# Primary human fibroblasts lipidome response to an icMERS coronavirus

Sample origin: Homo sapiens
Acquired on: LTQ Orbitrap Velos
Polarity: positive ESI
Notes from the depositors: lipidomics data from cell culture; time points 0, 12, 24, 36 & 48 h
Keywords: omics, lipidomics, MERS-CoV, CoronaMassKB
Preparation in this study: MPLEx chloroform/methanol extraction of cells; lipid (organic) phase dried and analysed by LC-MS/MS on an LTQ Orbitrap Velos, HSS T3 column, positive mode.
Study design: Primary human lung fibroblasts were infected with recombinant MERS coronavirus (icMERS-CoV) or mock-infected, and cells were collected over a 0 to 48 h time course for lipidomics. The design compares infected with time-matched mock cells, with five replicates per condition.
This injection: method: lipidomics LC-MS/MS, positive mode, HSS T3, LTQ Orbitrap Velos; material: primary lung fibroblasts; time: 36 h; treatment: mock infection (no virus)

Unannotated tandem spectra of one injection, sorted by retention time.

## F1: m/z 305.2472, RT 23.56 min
95.096, 4%
109.107, 7%
123.126, 12%
135.105, 7%
136.931, 4%
151.046, 11%
163.166, 4%
165.186, 10%
175.157, 3%
177.207, 6%
179.154, 26%
191.110, 5%
193.247, 7%
205.199, 14%
207.207, 5%
221.165, 4%
230.286, 4%
245.198, 8%
249.233, 12%
261.105, 7%
262.006, 4%
287.358, 100%

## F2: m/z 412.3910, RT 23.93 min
193.231, 3%
231.210, 7%
245.048, 3%
269.254, 3%
287.088, 6%
300.347, 3%
309.171, 4%
311.378, 4%
313.229, 4%
315.255, 3%
329.124, 9%
335.248, 4%
353.332, 100%
354.720, 3%
357.202, 12%
367.219, 13%
368.186, 5%
371.259, 4%
377.443, 3%
381.274, 4%
395.267, 53%
396.329, 13%

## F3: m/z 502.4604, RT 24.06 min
139.992, 5%
251.191, 4%
363.343, 41%
389.437, 7%
390.377, 100%
391.424, 5%
484.394, 2%
485.491, 6%

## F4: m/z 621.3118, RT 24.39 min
415.248, 3%
565.380, 100%
566.354, 24%
602.748, 2%
603.645, 4%
610.796, 3%

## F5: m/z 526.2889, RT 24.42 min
104.107, 24%
105.110, 8%
167.980, 25%
184.074, 58%
185.077, 23%
185.990, 3%
186.078, 14%
465.236, 100%
483.246, 5%
508.369, 5%
526.289, 43%

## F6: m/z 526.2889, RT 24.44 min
167.974, 4%
184.045, 8%
185.141, 5%
186.084, 4%
463.475, 4%
465.309, 100%
466.404, 5%
506.499, 4%
507.671, 3%
508.487, 82%
509.488, 11%
517.968, 10%
518.603, 6%

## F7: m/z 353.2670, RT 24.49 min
95.042, 29%
97.099, 22%
109.046, 58%
111.058, 21%
123.042, 50%
125.076, 21%
127.038, 11%
137.097, 28%
151.142, 89%
165.080, 48%
177.133, 12%
179.214, 27%
191.150, 38%
193.182, 59%
207.143, 20%
225.267, 11%
233.203, 12%
291.340, 15%
293.300, 17%
297.242, 10%
309.312, 16%
335.351, 100%

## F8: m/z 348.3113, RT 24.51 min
108.027, 96%
110.111, 82%
151.098, 100%
154.165, 64%
194.171, 87%
196.992, 84%
209.243, 78%
218.917, 85%
229.132, 72%
232.947, 76%
241.781, 87%
283.779, 88%

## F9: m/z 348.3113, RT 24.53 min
89.123, 27%
124.058, 13%
133.073, 46%
133.987, 15%
151.050, 100%
152.019, 28%
179.191, 11%
203.090, 9%
214.040, 7%
222.075, 8%
231.276, 14%
272.882, 7%
279.281, 11%
286.260, 45%
288.216, 14%
290.212, 19%
295.062, 11%
303.280, 26%
312.356, 9%
314.277, 9%
330.277, 49%
331.258, 47%

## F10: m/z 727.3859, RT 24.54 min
174.177, 5%
176.183, 5%
180.940, 5%
306.325, 7%
340.919, 6%
342.655, 6%
369.183, 27%
402.878, 6%
471.053, 6%
526.283, 7%
543.110, 7%
557.208, 10%
559.749, 7%
613.269, 81%
669.332, 100%
718.463, 6%

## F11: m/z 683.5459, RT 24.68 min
295.186, 12%
310.904, 29%
341.236, 18%
359.115, 16%
371.249, 24%
429.178, 100%
445.667, 35%
524.166, 9%
546.545, 14%
565.379, 13%
567.224, 11%
579.292, 22%
598.264, 14%
599.452, 46%
607.799, 13%
609.543, 20%
623.515, 20%
627.410, 14%
638.413, 27%
647.603, 33%
665.235, 62%
666.362, 95%

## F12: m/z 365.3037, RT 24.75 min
94.970, 4%
97.034, 8%
119.001, 3%
123.090, 10%
125.046, 4%
165.192, 8%
193.117, 4%
205.211, 7%
207.212, 7%
217.272, 4%
243.262, 10%
281.134, 7%
291.347, 4%
299.315, 6%
305.332, 4%
307.332, 14%
309.282, 10%
320.120, 5%
323.369, 6%
347.319, 100%
348.378, 26%
356.962, 4%

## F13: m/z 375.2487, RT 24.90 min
117.999, 15%
136.961, 35%
149.028, 13%
188.131, 7%
207.181, 7%
221.184, 6%
231.230, 6%
249.246, 9%
258.215, 65%
263.135, 8%
270.285, 10%
287.173, 6%
293.231, 13%
301.231, 100%
302.253, 9%
315.196, 10%
317.265, 22%
319.268, 9%
339.214, 7%
340.360, 7%
357.274, 67%
358.379, 17%

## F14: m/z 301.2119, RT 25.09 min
95.047, 7%
135.111, 7%
149.111, 9%
152.970, 5%
161.091, 5%
165.172, 5%
175.014, 8%
185.153, 4%
212.020, 9%
217.135, 11%
227.009, 12%
231.155, 11%
241.058, 10%
243.131, 4%
245.129, 23%
255.180, 4%
256.034, 4%
259.220, 6%
273.271, 5%
282.352, 5%
283.226, 100%
284.281, 19%

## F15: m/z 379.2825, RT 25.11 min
109.082, 5%
193.144, 5%
197.074, 5%
223.122, 5%
225.274, 6%
235.265, 5%
239.198, 7%
250.162, 6%
319.302, 33%
320.315, 7%
321.395, 6%
323.313, 17%
331.351, 5%
334.396, 78%
337.152, 8%
338.257, 6%
343.382, 21%
349.416, 5%
361.382, 100%
362.292, 19%
370.883, 10%
379.281, 25%

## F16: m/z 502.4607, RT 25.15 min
140.118, 7%
251.137, 11%
277.323, 6%
363.414, 59%
377.256, 33%
383.387, 5%
390.384, 100%
391.478, 19%
397.318, 4%
401.328, 4%
414.274, 3%
417.272, 10%
431.335, 3%
439.347, 15%
441.503, 4%
444.440, 6%
445.456, 3%
446.356, 6%
457.422, 8%
466.380, 4%
484.541, 22%
485.416, 41%

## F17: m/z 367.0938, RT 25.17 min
109.135, 7%
111.112, 8%
123.050, 27%
137.097, 8%
139.083, 7%
151.129, 5%
193.213, 4%
207.251, 11%
265.270, 10%
281.297, 7%
293.227, 5%
305.287, 4%
307.384, 14%
309.051, 92%
311.288, 16%
321.218, 9%
323.391, 5%
331.318, 20%
338.778, 6%
340.112, 39%
349.352, 100%
350.326, 4%

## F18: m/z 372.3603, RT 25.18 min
98.096, 87%
259.111, 6%
283.263, 100%
286.009, 11%
287.164, 14%
315.233, 38%
354.369, 7%
356.071, 21%

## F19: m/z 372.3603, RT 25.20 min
128.945, 5%
147.111, 5%
189.183, 3%
269.316, 9%
283.248, 59%
284.332, 7%
287.275, 8%
309.288, 8%
312.271, 4%
313.322, 10%
315.374, 10%
327.325, 15%
328.302, 5%
329.211, 4%
331.398, 5%
336.250, 4%
353.132, 4%
354.407, 32%
355.326, 53%
356.103, 100%
357.179, 28%
363.362, 4%

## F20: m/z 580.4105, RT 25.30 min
301.209, 28%
302.207, 15%
439.449, 2%
440.399, 2%
496.415, 100%
497.455, 9%
524.391, 23%
525.296, 8%
562.562, 8%
563.538, 3%

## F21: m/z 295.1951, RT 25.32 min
95.083, 10%
97.068, 9%
109.019, 12%
111.063, 8%
123.133, 8%
137.109, 9%
151.173, 12%
179.139, 8%
181.052, 3%
183.180, 5%
193.142, 9%
207.125, 7%
211.241, 6%
218.143, 4%
219.143, 4%
221.253, 4%
235.172, 6%
237.214, 5%
239.233, 3%
253.205, 4%
259.205, 13%
277.255, 100%

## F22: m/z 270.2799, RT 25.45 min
123.093, 6%
130.132, 3%
133.139, 2%
135.132, 2%
140.164, 4%
143.176, 6%
149.185, 3%
159.101, 100%
194.123, 4%
197.236, 3%
198.029, 6%
201.204, 14%
211.239, 9%
212.128, 13%
215.236, 14%
225.229, 8%
235.260, 3%
239.233, 4%
253.146, 28%

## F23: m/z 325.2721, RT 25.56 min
99.018, 5%
111.105, 6%
123.157, 5%
137.182, 6%
149.145, 5%
163.153, 9%
167.063, 9%
181.201, 9%
193.174, 5%
205.194, 11%
211.174, 5%
237.140, 5%
241.173, 5%
249.303, 6%
251.220, 9%
265.124, 10%
267.249, 8%
269.206, 11%
281.307, 8%
289.277, 32%
307.299, 100%
308.348, 22%

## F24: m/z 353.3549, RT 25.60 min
81.102, 5%
109.100, 15%
111.105, 6%
123.115, 13%
127.051, 7%
137.129, 8%
165.189, 10%
167.091, 2%
177.196, 4%
191.170, 13%
207.266, 7%
209.266, 2%
221.281, 6%
243.211, 3%
251.138, 4%
265.205, 4%
295.356, 14%
297.285, 3%
317.383, 22%
321.375, 8%
335.399, 100%
336.406, 8%

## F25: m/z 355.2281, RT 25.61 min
95.085, 3%
109.101, 3%
267.001, 3%
285.011, 7%
295.195, 100%
296.198, 7%
313.205, 50%
314.209, 4%
326.342, 10%
327.346, 7%
355.228, 29%

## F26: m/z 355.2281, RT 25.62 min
136.990, 2%
211.265, 4%
255.201, 3%
295.231, 100%
296.258, 13%
299.233, 5%
313.203, 11%
314.304, 2%
337.308, 17%

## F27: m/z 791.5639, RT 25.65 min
347.383, 2%
529.413, 2%
535.426, 8%
547.444, 2%
604.807, 2%
605.926, 16%
606.624, 100%
657.061, 6%
705.694, 2%
708.680, 2%
773.697, 9%
774.645, 5%
783.293, 12%

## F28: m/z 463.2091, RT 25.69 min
109.101, 3%
207.975, 3%
208.984, 4%
222.977, 4%
223.979, 22%
224.979, 100%
459.180, 5%
460.192, 5%
461.194, 24%
463.210, 45%

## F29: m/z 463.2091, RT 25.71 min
207.050, 13%
237.204, 7%
305.249, 9%
307.232, 7%
341.330, 6%
343.286, 8%
349.339, 4%
389.425, 13%
391.289, 7%
401.482, 7%
403.418, 26%
404.326, 8%
405.357, 23%
407.330, 10%
417.720, 7%
421.455, 16%
427.519, 10%
428.461, 5%
431.421, 10%
444.842, 35%
445.532, 100%
446.360, 54%

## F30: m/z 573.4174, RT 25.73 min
295.096, 17%
299.316, 10%
310.132, 8%
317.060, 13%
318.068, 15%
345.415, 8%
396.764, 8%
420.359, 9%
426.401, 46%
435.347, 15%
455.268, 9%
485.513, 11%
513.522, 10%
514.410, 26%
515.374, 29%
528.531, 13%
532.414, 17%
537.404, 11%
538.453, 11%
541.482, 8%
555.488, 100%
556.631, 28%
